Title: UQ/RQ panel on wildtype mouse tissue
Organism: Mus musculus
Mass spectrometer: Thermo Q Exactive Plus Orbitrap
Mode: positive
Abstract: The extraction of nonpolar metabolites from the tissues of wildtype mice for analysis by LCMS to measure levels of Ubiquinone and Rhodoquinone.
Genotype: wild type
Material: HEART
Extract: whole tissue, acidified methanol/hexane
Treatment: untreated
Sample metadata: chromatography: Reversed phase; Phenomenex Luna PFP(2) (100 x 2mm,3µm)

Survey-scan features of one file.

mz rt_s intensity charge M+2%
628.604 288 8.6e4 1 -
828.657 288 5.6e4 1 39
786.602 288 4.5e4 - -
624.606 289 4.0e4 - -
603.595 290 3.4e4 1 -
620.600 290 1.6e5 1 12
602.584 290 1.2e5 - -
704.641 290 4.9e4 1 27
752.511 291 3.9e4 - -
922.763 291 3.4e4 1 -
793.612 293 5.7e4 1 -
811.625 293 3.6e4 - -
998.290 295 8.8e4 1 -
660.614 295 7.7e4 1 19
607.528 295 3.8e4 - -
686.642 295 3.4e4 - -
912.729 297 5.1e4 - -
881.618 297 4.1e4 - -
701.511 297 3.5e4 - -
920.740 297 3.3e4 - -
608.600 298 1.2e5 1 -
750.407 298 8.5e4 - -
634.616 298 7.8e4 1 -
647.462 298 5.2e4 1 -
752.399 298 3.3e4 - -
631.115 299 9.9e4 1 52
610.186 299 9.8e5 1 45
610.627 299 3.1e5 1 -
616.594 299 9.6e4 1 -
843.652 299 6.7e4 1 -
652.638 299 4.3e4 1 40
866.632 299 3.7e4 - -
621.545 300 3.6e4 1 -
603.524 301 3.6e5 1 15
638.660 301 8.9e4 1 -
869.722 301 3.5e4 - -
828.649 301 4.3e4 1 39
771.612 301 4.3e4 1 -
766.660 301 3.7e4 1 -
771.618 302 3.8e4 - -
648.631 303 3.1e5 1 13
833.603 303 5.1e4 - -
935.709 303 4.9e4 1 -
630.619 303 2.3e5 1 -
612.611 303 1.3e5 - -
883.686 303 5.3e4 1 -
797.643 304 9.2e4 1 -
796.646 304 8.8e4 - -
909.698 304 8.2e4 - -
910.713 304 5.4e4 - -
885.704 304 3.8e4 - -
907.664 304 3.8e4 1 -
835.580 304 3.5e4 1 -
981.281 304 6.2e4 1 50
980.280 304 5.8e4 - -
917.707 304 3.7e4 - -
860.678 305 2.9e5 - -
865.632 305 1.3e5 1 -
862.684 305 5.3e4 - -
881.595 306 8.8e4 1 -
907.668 306 4.2e4 - -
622.615 306 3.5e5 1 12
604.606 306 2.2e5 1 16
913.736 306 4.5e4 - -
966.760 308 5.8e4 1 -
987.677 308 5.3e4 1 -
915.705 308 3.6e4 - -
888.773 310 4.1e4 1 -
940.754 310 4.0e4 - -
941.739 310 4.0e4 - -
992.772 311 3.0e5 1 27
997.728 311 6.8e4 1 22
647.508 311 4.0e4 - -
824.660 311 6.1e4 1 -
914.772 311 3.7e4 - -
921.737 314 4.3e4 - -
891.691 314 3.8e4 1 -
886.741 314 3.4e4 - -
933.682 314 3.4e4 - -
942.756 314 9.6e4 1 42
938.760 314 3.6e4 - -
963.678 315 6.4e4 1 -
937.739 315 5.6e4 - -
907.653 315 3.4e4 - -
947.711 315 3.2e4 1 -
636.631 315 1.5e5 1 -
618.620 315 1.0e5 1 15
911.719 315 8.5e4 - -
912.740 315 5.6e4 - -
906.790 315 4.1e4 - -
994.790 318 1.4e5 1 33
864.776 319 4.8e4 - -
705.133 319 6.6e4 1 60
870.726 319 4.5e4 - -
937.728 319 4.3e4 1 -
885.699 319 4.2e4 - -
684.204 320 5.1e5 1 55
793.615 321 4.4e5 - -
895.732 321 1.2e5 - -
890.793 321 6.1e4 - -
